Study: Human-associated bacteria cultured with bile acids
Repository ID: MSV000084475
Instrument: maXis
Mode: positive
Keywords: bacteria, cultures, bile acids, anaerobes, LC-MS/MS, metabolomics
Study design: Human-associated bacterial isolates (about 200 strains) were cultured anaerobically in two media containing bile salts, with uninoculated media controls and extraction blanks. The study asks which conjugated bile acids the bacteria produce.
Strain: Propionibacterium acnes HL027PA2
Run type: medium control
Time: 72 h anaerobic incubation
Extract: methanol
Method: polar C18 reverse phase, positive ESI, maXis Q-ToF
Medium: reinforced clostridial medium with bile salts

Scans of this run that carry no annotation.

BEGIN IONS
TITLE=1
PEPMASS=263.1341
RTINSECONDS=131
86.0765 100
84.0242 24
84.0602 21
85.0631 9
150.0423 9
120.0635 9
195.0611 8
87.0789 8
244.1049 8
98.0414 7
198.1017 7
101.0871 6
129.0868 6
130.0710 6
169.0741 5
167.0718 5
131.0388 5
142.0354 4
121.0678 4
100.0626 4
110.0523 4
249.0762 4
END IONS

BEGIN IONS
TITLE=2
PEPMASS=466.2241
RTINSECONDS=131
466.2191 100
251.1308 27
136.0629 27
421.2002 27
86.0390 26
173.1165 26
128.0565 23
230.1250 23
129.0862 21
266.0964 21
195.0999 20
464.2407 20
87.0326 19
121.0660 19
391.1919 19
404.2067 19
409.1924 19
207.1068 18
317.1057 18
87.0485 18
308.1504 18
352.7353 18
END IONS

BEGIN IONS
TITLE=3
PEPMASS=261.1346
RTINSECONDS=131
86.0769 100
84.0242 48
84.0609 45
167.0676 19
110.0516 17
130.0326 17
195.0611 12
142.0341 10
130.0898 7
120.0623 7
133.0184 7
104.0345 7
130.0638 7
129.0884 6
244.1552 6
84.9405 6
209.1120 6
167.9904 6
231.1181 6
87.0375 5
150.0451 5
127.0339 5
END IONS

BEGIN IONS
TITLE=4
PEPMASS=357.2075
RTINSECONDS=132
155.0668 100
86.0772 62
110.0517 33
84.0605 27
143.0999 25
127.0690 22
156.0709 21
120.0627 17
206.1322 17
129.0897 15
222.0869 15
226.1072 15
245.0998 14
196.0915 14
263.9712 14
119.0328 13
171.0986 13
197.1496 13
337.1398 12
84.0242 12
154.0796 11
268.0530 11
END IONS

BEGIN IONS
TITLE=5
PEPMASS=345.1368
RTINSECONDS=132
136.0588 100
86.0769 58
284.1305 41
84.0606 31
110.0535 30
129.0870 28
155.0650 26
130.0487 25
343.1802 17
165.0424 17
116.0552 16
166.0508 15
119.0314 15
156.0631 15
214.1136 13
157.0847 12
132.0650 11
153.0491 11
173.1140 11
102.0359 10
268.1100 10
326.1498 10
END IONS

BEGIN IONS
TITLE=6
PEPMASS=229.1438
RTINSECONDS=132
116.0536 100
86.0768 65
84.0250 31
110.0521 7
84.0611 6
129.0868 5
183.0999 4
118.0677 4
117.0562 4
87.0792 3
175.1048 2
132.0839 2
END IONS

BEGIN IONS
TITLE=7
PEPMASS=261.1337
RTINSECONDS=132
86.0769 100
84.0615 52
84.0248 49
120.0635 33
129.0857 25
150.0422 23
244.1537 22
130.0721 18
213.0716 17
167.0680 15
195.0682 15
130.0310 14
159.0759 13
133.0153 13
170.0478 13
104.0357 13
198.1001 13
142.0385 12
111.0378 11
136.0625 9
130.0464 9
157.1159 8
END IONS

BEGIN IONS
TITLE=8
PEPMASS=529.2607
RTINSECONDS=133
187.0952 100
127.0694 45
244.1217 42
110.0538 33
155.0653 33
84.0609 30
84.0239 28
203.0904 27
143.0653 26
187.0571 26
214.1064 22
331.1506 21
129.0869 21
115.0679 20
86.0407 19
185.0761 19
314.1197 15
198.1143 14
299.1283 14
230.1398 14
414.2011 14
171.0650 13
END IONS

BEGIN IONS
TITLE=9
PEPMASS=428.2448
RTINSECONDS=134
244.1183 100
147.0610 53
157.1191 23
86.0768 15
227.0918 12
129.0846 10
245.1213 9
130.0340 9
84.0612 9
84.0242 7
148.0626 5
110.0536 4
115.0705 4
112.0698 4
114.0491 3
228.0919 3
226.1094 3
127.0679 3
185.1149 2
158.1234 2
147.0973 2
120.0650 2
END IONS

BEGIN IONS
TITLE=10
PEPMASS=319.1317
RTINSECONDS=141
122.0428 100
110.0531 59
231.1128 48
120.0636 34
156.0621 29
86.0765 21
84.0605 21
129.0846 19
172.0737 17
214.0872 17
160.0736 15
277.1173 15
136.0587 10
84.0238 9
232.1163 8
80.0290 6
164.0543 6
123.0465 4
259.1053 4
95.0412 4
127.0719 4
130.0752 4
END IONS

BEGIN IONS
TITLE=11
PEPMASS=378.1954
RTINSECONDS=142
136.0598 100
116.0530 35
110.0531 20
86.0774 14
221.0913 12
129.0848 12
120.0630 12
235.1346 11
84.0617 9
137.0612 8
176.0698 6
173.0791 5
157.0815 5
169.1189 5
127.0690 4
183.1352 4
119.0319 4
84.0248 4
236.1357 3
185.0786 3
86.0405 3
249.0857 3
END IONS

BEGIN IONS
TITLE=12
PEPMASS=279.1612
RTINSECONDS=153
86.0769 100
120.0643 41
166.0740 11
87.0811 6
121.0681 5
103.0367 3
183.1378 3
110.0563 2
167.0688 2
END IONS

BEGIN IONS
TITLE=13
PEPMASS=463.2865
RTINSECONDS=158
226.1083 100
86.0769 91
229.1440 79
339.1974 54
129.0855 42
198.1119 24
231.1604 21
102.0369 21
118.0697 21
110.0544 18
84.0605 18
453.2820 16
440.2476 15
157.0847 15
84.0247 15
263.1320 14
243.1266 14
205.0899 14
115.0710 13
227.1094 13
228.1597 12
183.1348 12
END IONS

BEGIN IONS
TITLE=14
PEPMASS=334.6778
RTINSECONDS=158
201.1121 100
212.0914 52
229.1446 49
86.0768 46
167.0679 30
184.0951 25
156.0872 23
143.1029 17
141.0868 16
309.1389 13
125.0548 11
195.0639 11
120.0640 11
183.1355 9
166.0736 8
202.1149 8
88.0199 7
183.1005 7
264.1254 6
213.0955 5
173.1155 5
239.1300 5
END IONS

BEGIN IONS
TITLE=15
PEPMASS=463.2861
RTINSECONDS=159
86.0770 100
229.1451 96
226.1080 81
129.0863 64
339.1951 57
453.2797 31
118.0691 30
215.1288 30
84.0616 28
157.0833 26
231.1588 23
263.1298 22
120.0640 21
340.2023 20
227.1125 20
101.0527 19
102.0387 16
197.1152 15
183.1340 15
205.0888 15
115.0708 15
136.0593 14
END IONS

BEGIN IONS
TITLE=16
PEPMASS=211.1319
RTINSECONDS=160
154.0581 100
211.1321 76
138.1126 65
98.0408 62
86.0766 53
183.1366 42
114.0740 34
155.1396 22
153.0514 16
155.0654 13
194.1066 8
127.0706 6
112.0082 5
139.1130 5
137.0554 4
84.9386 4
115.0833 4
166.1077 4
87.0818 4
99.0435 3
113.0506 3
110.0382 3
END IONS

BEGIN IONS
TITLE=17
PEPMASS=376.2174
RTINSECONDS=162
229.1438 100
120.0643 73
86.0771 33
183.1352 18
217.1225 14
230.1467 13
185.1513 9
103.0357 6
121.0671 6
130.0477 4
172.1023 4
251.1405 4
166.0732 3
245.1210 3
129.0864 3
169.1163 3
211.1352 3
124.0945 3
188.0532 3
98.0416 3
359.6889 2
110.0523 2
END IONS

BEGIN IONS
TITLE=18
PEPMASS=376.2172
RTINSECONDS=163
229.1436 100
120.0636 67
86.0772 23
183.1376 23
217.1249 18
185.1513 13
230.1483 10
166.0709 5
132.0665 5
245.1167 4
102.0391 4
146.0125 4
169.1222 4
110.0540 4
376.2160 3
129.0857 3
121.0679 3
274.1131 3
200.1309 2
87.0825 2
170.1175 2
283.1398 2
END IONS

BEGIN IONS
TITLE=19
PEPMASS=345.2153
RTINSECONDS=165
251.1416 100
110.0537 89
223.1451 68
229.1437 31
86.0769 24
178.1210 19
116.0536 18
252.1441 15
166.0495 12
224.1475 11
183.1377 11
261.1260 9
234.1141 9
138.0515 8
211.1322 7
206.1174 6
330.1869 6
233.1312 6
279.1353 5
111.0567 5
230.1450 4
83.0405 4
END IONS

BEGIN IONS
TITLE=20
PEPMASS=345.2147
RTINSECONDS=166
251.1407 100
223.1443 92
110.0537 86
229.1445 30
178.1213 23
116.0537 17
206.1173 13
252.1431 11
166.0470 11
86.0766 11
183.1359 9
234.1118 8
224.1476 8
138.0503 6
111.0563 6
211.1324 5
261.1241 5
93.0265 4
233.1309 3
319.2033 3
330.1829 3
230.1518 3
END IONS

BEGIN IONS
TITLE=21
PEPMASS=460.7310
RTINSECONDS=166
249.1153 100
245.1161 81
279.1239 72
269.1429 72
120.0638 68
227.0937 60
221.1164 60
251.1301 58
217.1222 56
223.1427 53
86.0778 48
297.1401 47
263.1296 43
315.1462 42
118.0687 40
110.0549 38
261.1156 37
199.0962 37
216.1136 33
198.1017 31
234.1221 29
376.1870 29
END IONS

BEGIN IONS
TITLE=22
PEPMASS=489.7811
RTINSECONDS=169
229.1440 100
326.2006 71
340.1553 59
173.1143 54
226.1079 32
453.2406 29
86.0765 24
425.2459 16
230.1470 14
201.1089 13
327.2017 12
341.1578 11
437.2150 8
136.0597 7
243.0961 6
312.1613 6
115.0697 6
174.1168 6
436.2138 6
198.1129 6
120.0631 5
227.1122 5
END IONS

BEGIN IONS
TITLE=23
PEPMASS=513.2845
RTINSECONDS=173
245.1038 100
455.2616 32
171.1352 28
342.1753 22
472.2899 13
120.0637 12
246.1065 11
427.2678 10
199.1319 8
217.1223 8
358.2065 8
456.2639 7
209.0804 6
84.0245 6
486.2694 5
343.1779 5
227.0915 5
428.2691 5
195.1010 5
126.0379 4
86.0768 4
473.2913 4
END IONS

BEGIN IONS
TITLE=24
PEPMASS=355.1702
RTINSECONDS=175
297.1350 100
346.6692 95
320.1367 92
171.1388 84
84.0254 52
347.1677 51
311.1372 44
300.1010 41
282.0678 33
274.1281 30
86.0762 29
314.1564 26
116.0539 25
353.1520 24
136.0605 23
221.0868 23
338.6505 22
273.0820 22
337.1505 21
245.1151 21
END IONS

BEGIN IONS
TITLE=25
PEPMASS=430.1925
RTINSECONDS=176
380.6579 100
430.1947 50
381.1579 41
310.1519 39
381.6598 22
316.1308 17
407.1917 14
245.1222 12
199.1673 11
188.0555 11
86.0769 11
371.6570 9
330.1270 9
296.1552 8
84.0247 8
169.0791 8
244.1153 8
383.1866 7
423.1858 7
200.1742 7
287.1424 7
187.0931 6
END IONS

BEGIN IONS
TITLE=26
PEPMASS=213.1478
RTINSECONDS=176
140.1276 100
86.0770 55
114.0741 38
168.1211 24
98.0761 23
84.9406 15
187.1099 14
100.0535 14
154.0564 14
124.0839 11
123.1048 8
127.0813 8
114.0290 7
96.0275 7
141.1332 7
97.0731 7
81.0482 6
97.9713 6
169.1285 6
176.0249 6
93.0501 6
85.0648 5
END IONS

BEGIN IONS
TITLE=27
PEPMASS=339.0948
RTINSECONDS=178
146.0119 100
100.0052 38
120.0648 26
189.0901 20
86.9706 15
170.0728 9
283.0781 9
104.9818 9
129.0848 9
84.0628 8
239.1237 8
152.9741 8
266.2321 7
146.0520 7
276.0755 7
105.9784 7
128.0929 7
229.1447 7
139.1049 7
268.1587 7
178.0581 7
205.1092 7
END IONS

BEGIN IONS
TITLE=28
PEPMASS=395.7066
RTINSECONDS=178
245.1213 100
229.1441 95
86.0785 61
233.1178 57
217.1226 57
120.0640 54
261.1123 48
155.0672 38
136.0576 36
183.1364 31
156.0723 27
119.0334 22
286.1669 22
283.1220 20
234.1592 20
218.1271 18
91.0353 17
147.0269 16
230.1463 16
290.1385 15
310.1459 15
335.1370 15
END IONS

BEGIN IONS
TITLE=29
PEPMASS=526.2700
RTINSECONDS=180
229.1433 100
155.0668 32
399.1969 26
217.1253 19
371.1537 18
216.1106 14
425.2049 14
245.1164 14
343.1587 13
171.1346 13
376.6795 11
313.1484 11
127.0699 11
389.1660 11
230.1523 9
474.7480 9
383.2231 9
361.1711 8
129.0869 8
116.0512 8
341.1472 8
353.1411 8
END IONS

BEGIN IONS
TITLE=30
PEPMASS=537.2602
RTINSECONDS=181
120.0644 100
361.1702 97
129.0853 78
495.2437 67
313.1438 65
495.7431 64
215.1270 54
217.1174 50
235.1356 50
229.1438 50
343.1639 50
279.1487 47
86.0765 45
214.0745 43
341.1451 40
159.0705 39
293.1000 39
510.2449 38
150.0781 37
183.1390 34
216.1104 34
230.0959 34
END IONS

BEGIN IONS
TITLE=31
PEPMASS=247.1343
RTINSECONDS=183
120.0640 100
174.1153 40
113.0168 10
121.0693 10
154.0583 9
97.0500 7
220.1421 6
100.0565 6
146.9630 6
192.1101 5
196.9961 5
98.0452 5
98.9557 5
126.0639 5
171.0801 5
86.9708 5
211.1305 5
228.1040 5
105.0509 4
219.1355 4
142.0481 4
82.0451 4
END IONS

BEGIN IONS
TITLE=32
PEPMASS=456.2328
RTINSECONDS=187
136.0597 100
235.1320 29
236.1384 15
229.1425 12
137.0632 11
119.0347 6
217.1215 5
439.1953 5
219.1388 5
383.2273 5
440.1968 5
325.1648 4
183.1000 4
384.2339 4
183.1390 4
405.2025 4
245.1175 4
230.1467 3
316.1641 3
92.0395 3
292.1149 3
369.1495 3
END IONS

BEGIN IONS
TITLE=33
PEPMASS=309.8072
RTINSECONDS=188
136.0601 100
86.0760 84
147.0277 30
91.0359 26
137.0611 22
285.1335 17
266.0607 14
202.0312 13
201.0656 13
224.9581 13
156.0628 13
249.0858 13
118.0475 12
305.0825 12
218.9084 12
277.2372 11
185.0534 11
285.0827 11
265.0887 10
275.1850 10
END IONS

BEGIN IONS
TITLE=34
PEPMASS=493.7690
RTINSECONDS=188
136.0595 100
245.1206 65
399.2023 59
116.0523 54
337.2182 54
86.0763 48
155.0668 33
235.1358 32
263.1311 31
365.2113 26
217.1257 20
197.1161 20
120.0671 20
354.1422 19
229.1467 19
236.1410 18
400.1995 17
464.2826 17
199.1055 17
219.1360 17
458.2378 17
84.0615 16
END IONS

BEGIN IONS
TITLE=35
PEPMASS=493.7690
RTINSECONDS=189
116.0538 100
136.0591 46
155.0658 35
337.2190 31
399.1984 31
235.1331 30
365.2145 26
245.1155 24
217.1238 21
252.1230 21
127.0696 16
183.1368 16
240.1637 16
120.0639 16
246.1230 14
218.1190 13
229.1485 13
380.1929 12
117.0552 12
86.0783 11
383.2316 11
185.1502 11
END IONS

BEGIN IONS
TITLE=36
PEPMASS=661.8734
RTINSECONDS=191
245.1028 100
86.0765 36
129.0858 21
496.3098 21
342.1745 15
397.2402 13
455.2584 13
120.0657 12
297.1832 12
298.1730 11
148.0459 11
584.3295 10
86.0406 10
110.0547 9
301.1900 9
567.2944 8
183.1385 8
227.0939 8
201.0772 8
264.1078 7
101.0515 7
201.1107 7
END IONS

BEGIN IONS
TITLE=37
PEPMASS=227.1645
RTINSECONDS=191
86.0774 100
154.1437 58
181.0831 26
114.0749 21
98.0802 15
113.0162 13
86.0417 13
81.9402 11
181.9368 10
170.0871 9
195.9950 9
126.0753 7
143.1067 7
210.1221 7
132.0477 7
141.0872 7
146.9615 7
124.0951 6
115.0702 6
158.0178 6
112.0938 6
135.0634 5
END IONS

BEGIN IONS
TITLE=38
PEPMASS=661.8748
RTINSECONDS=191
245.1034 100
583.3237 34
86.0776 29
496.3057 20
129.0861 19
246.1111 15
120.0626 14
136.0580 14
397.2316 14
148.0447 12
244.1157 12
209.0686 11
296.1943 10
555.3328 10
472.2886 9
585.3259 9
242.1368 9
356.1508 9
298.1705 9
475.7502 8
427.2634 8
201.1159 7
END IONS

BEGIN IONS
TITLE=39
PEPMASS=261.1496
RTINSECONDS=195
120.0634 100
105.0519 22
103.0368 15
177.0605 15
86.0814 15
117.0393 14
188.1277 13
135.0253 13
138.9742 13
114.0264 12
176.9296 12
259.1093 12
84.9371 11
145.0698 11
146.0798 11
166.9840 11
87.0796 10
142.0083 10
154.0480 10
244.1418 9
234.9376 8
121.0664 8
END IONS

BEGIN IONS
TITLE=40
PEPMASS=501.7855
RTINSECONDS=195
229.1437 100
245.1180 87
185.1508 53
136.0612 48
383.2208 43
286.1689 42
217.1229 34
399.2001 32
86.0767 25
261.1059 22
233.1196 21
120.0647 21
171.1355 19
211.1377 18
141.0895 18
155.0653 17
213.1455 17
381.6846 16
278.1205 16
327.2308 16
252.1207 15
349.8454 15
END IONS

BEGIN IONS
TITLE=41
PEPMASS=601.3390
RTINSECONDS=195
189.0756 100
217.1167 57
129.0845 46
360.1805 22
340.1306 21
136.0592 21
245.1217 18
342.1996 17
86.0771 17
316.6716 16
341.1304 15
171.0975 15
116.0511 14
516.9779 14
569.3528 14
118.0733 12
186.0770 12
437.1373 11
438.2655 11
268.1419 11
268.1144 11
565.5832 11
END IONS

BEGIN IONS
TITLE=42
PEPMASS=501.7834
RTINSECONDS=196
229.1430 100
185.1537 63
86.0764 49
286.1693 47
383.2217 45
217.1213 40
213.1470 36
155.0656 35
245.1180 26
136.0592 24
127.0698 21
399.1992 15
261.1143 13
120.0642 12
183.1348 11
218.1250 11
240.1607 11
310.1998 10
143.0674 9
384.2240 8
374.2216 8
367.2293 7
END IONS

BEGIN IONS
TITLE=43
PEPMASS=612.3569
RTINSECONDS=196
199.1306 100
245.1043 76
583.3171 52
227.0947 50
344.1775 47
171.1359 46
120.0622 40
189.0744 35
342.1779 35
199.0964 27
355.1528 26
345.1786 25
110.0550 25
197.1192 24
296.1880 24
86.0768 22
555.2872 21
455.2701 20
200.1372 19
456.2635 18
492.3132 18
359.1963 18
END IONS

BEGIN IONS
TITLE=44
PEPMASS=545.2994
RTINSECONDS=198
229.1451 100
173.1138 58
201.1105 53
383.2240 40
155.0659 31
384.2262 24
217.1218 19
120.0637 18
300.1865 17
116.0529 16
86.0774 16
530.3135 14
399.1903 13
129.0880 11
261.1115 11
252.1288 11
230.1517 11
435.2441 10
185.1253 10
197.1199 10
476.2954 9
534.2161 9
END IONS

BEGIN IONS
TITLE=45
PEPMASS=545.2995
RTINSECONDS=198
229.1440 100
173.1137 82
286.1662 65
201.1094 59
383.2269 46
86.0768 29
116.0535 29
384.2298 23
300.1787 19
261.1104 17
136.0593 17
263.1342 15
245.1124 14
155.0698 12
230.1439 11
389.2039 11
337.2251 11
298.1713 10
238.1144 10
283.1233 10
325.1491 10
475.1735 10
END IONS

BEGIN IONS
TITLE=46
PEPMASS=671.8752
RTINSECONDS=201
197.1189 100
296.1868 83
169.1212 48
671.8715 42
367.2641 25
297.1854 22
342.1857 21
395.2577 20
417.2494 20
344.1795 19
173.1147 16
474.7274 15
120.0639 14
198.1197 14
649.3607 13
440.2545 13
229.1119 13
402.2556 13
240.1229 12
527.2797 12
570.3168 12
136.0583 12
END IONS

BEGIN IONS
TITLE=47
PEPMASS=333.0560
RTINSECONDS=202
130.0488 100
333.0556 77
241.0067 13
161.0727 11
131.0533 10
132.9107 10
120.0733 9
170.0486 9
305.9254 9
203.0644 8
308.8215 8
162.9944 7
174.0477 7
204.0270 7
223.0608 7
189.0727 7
302.9991 7
242.9378 7
291.0392 7
143.0223 6
95.0271 6
214.0697 6
END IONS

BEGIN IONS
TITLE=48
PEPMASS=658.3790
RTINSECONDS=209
245.1042 100
86.0773 48
342.1798 29
126.0403 23
211.1314 19
110.0503 18
120.0639 17
183.1366 17
441.2541 17
585.3155 17
427.2716 16
101.0494 16
129.0862 16
227.1089 15
197.1126 15
633.2598 14
638.3491 14
272.1484 13
169.1170 13
156.0580 13
242.1400 13
90.0358 12
END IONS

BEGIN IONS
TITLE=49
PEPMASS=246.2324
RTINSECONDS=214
246.2318 100
88.0565 16
228.2240 13
106.0674 13
202.2031 10
102.0734 6
213.1290 4
126.0266 3
82.0463 3
124.0723 3
218.1071 3
114.9335 3
177.0380 3
95.0657 2
86.0766 2
140.9038 2
84.0628 2
125.0549 2
98.0393 2
172.0995 2
172.9981 2
189.0383 2
END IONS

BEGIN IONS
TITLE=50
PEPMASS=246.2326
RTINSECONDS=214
246.2344 100
228.2194 30
106.0680 15
160.9070 11
202.2049 11
154.0595 8
174.0853 6
102.0722 6
126.0626 5
234.9441 5
180.9903 5
89.9218 5
98.0408 5
229.2259 5
160.9740 5
203.9515 5
183.0859 4
184.1917 4
202.9516 4
204.2116 4
179.0246 3
86.0761 3
END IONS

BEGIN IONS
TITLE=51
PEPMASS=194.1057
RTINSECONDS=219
135.0286 100
107.0313 65
170.9499 21
194.1032 19
155.0593 10
161.0377 10
108.0588 10
150.9186 9
122.9706 9
108.0358 8
111.0054 8
98.9569 8
131.9355 8
84.9429 8
79.0330 8
134.0577 7
86.0795 7
134.9246 7
136.0264 7
192.0070 7
169.1199 6
122.0828 5
END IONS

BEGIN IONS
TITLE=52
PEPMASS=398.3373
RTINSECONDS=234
398.3355 100
163.0087 12
253.0078 12
354.1993 11
132.9725 9
123.0254 9
273.9399 9
318.9135 8
110.0557 8
302.1247 8
260.9613 8
209.0448 7
313.0033 7
314.9952 7
136.9321 7
140.0552 7
232.9354 7
234.0526 7
234.9388 7
293.1667 7
305.1365 7
97.0098 7
END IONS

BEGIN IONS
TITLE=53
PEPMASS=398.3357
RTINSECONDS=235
398.3362 100
297.9197 12
360.8907 11
79.0323 11
194.9869 10
332.1128 10
335.1751 10
366.1696 10
238.1659 10
256.8884 10
200.9377 9
334.8819 9
308.1451 9
101.0829 8
256.0652 8
90.9573 7
336.9388 7
95.0285 7
150.9210 6
241.0755 6
343.0496 6
352.1967 5
END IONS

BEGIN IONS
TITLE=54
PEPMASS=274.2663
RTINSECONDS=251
274.2642 100
257.2638 24
88.0583 22
132.9136 16
106.0648 15
156.9235 14
256.2245 11
214.9057 10
256.2570 10
239.9694 10
238.2367 9
170.9148 9
230.2374 9
82.0450 9
84.9381 9
111.0764 9
172.9997 8
250.9284 8
268.9405 8
160.0166 7
170.0564 7
211.0409 7
END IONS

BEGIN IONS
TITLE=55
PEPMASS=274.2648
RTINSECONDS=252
274.2645 100
88.0564 25
256.2554 19
106.0697 11
102.0729 7
230.2385 7
257.2558 2
99.9693 1
216.9334 1
212.2299 1
232.9083 1
84.9434 1
105.0515 1
130.0333 1
89.0530 1
213.2292 1
161.9630 1
169.0513 1
228.2165 1
206.9956 1
272.1815 1
101.0053 1
END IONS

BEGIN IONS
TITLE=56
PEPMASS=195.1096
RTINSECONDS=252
135.0290 100
107.0287 68
111.9906 11
152.0949 9
155.0558 9
99.0435 9
110.9609 9
162.0705 9
97.0438 8
113.0401 8
151.1056 7
111.9214 6
149.0913 6
84.9405 6
132.9763 5
97.9732 5
136.0315 4
END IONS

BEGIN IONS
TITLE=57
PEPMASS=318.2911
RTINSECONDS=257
256.2525 100
88.0566 81
84.9405 40
102.0740 29
257.2577 27
158.9163 22
176.9337 20
204.9223 16
288.1132 15
232.9192 15
80.9276 13
261.1409 13
214.0871 12
225.0519 12
112.0721 11
232.8609 11
83.9580 11
191.0921 11
83.0403 10
207.0905 10
226.0607 10
280.3169 10
END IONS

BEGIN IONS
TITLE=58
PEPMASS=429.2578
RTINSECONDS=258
429.2574 100
192.9277 14
195.0969 12
232.9157 12
126.0373 12
164.0653 10
267.1137 10
250.9327 10
162.0032 9
90.9561 9
188.8830 9
372.1863 8
332.8624 8
299.8539 8
420.1595 7
338.8543 6
344.9794 6
216.9209 5
386.8852 5
END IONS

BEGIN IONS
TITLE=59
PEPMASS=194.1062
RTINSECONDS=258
135.0277 100
107.0311 64
98.0415 24
108.0353 19
177.0846 9
132.9528 9
91.0346 8
154.0558 8
136.0289 7
150.0278 7
137.0397 6
151.0485 6
97.0677 5
107.0615 4
END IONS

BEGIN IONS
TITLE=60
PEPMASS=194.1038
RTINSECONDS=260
135.0278 100
107.0306 36
136.0308 13
105.0264 9
105.0534 9
155.0673 8
192.1457 8
119.0683 8
153.1264 7
82.9147 6
87.8857 5
84.9401 5
97.9716 5
136.9153 5
135.0733 4
END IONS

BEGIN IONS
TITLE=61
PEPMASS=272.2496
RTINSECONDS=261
254.2412 100
256.2544 35
84.9409 28
88.0547 26
106.0675 21
100.0555 12
272.2507 11
255.2418 10
212.2296 9
212.0980 9
120.9630 8
157.0043 8
158.9081 7
160.9124 7
251.9445 7
102.0753 7
114.9011 7
196.1001 7
161.0020 6
206.0304 6
135.9911 6
179.0914 6
END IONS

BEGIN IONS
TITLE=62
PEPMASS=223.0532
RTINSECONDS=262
207.0202 100
209.0009 77
190.9914 33
191.9900 28
152.9399 26
210.0018 26
118.9015 19
208.0303 18
213.0599 17
182.0881 15
140.9287 14
145.0496 14
189.0048 14
158.9622 14
210.9930 14
220.9837 12
153.0797 10
196.9622 9
END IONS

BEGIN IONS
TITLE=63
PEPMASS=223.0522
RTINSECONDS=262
207.0204 100
190.9891 52
208.9993 35
165.0661 13
137.9512 11
208.0180 9
133.0008 9
84.9407 9
138.0640 9
180.9340 9
183.0311 9
183.9888 8
207.1266 8
213.9932 8
97.9515 7
158.9264 7
160.0589 7
169.0184 7
184.9623 7
93.0529 7
149.0454 7
141.9146 6
END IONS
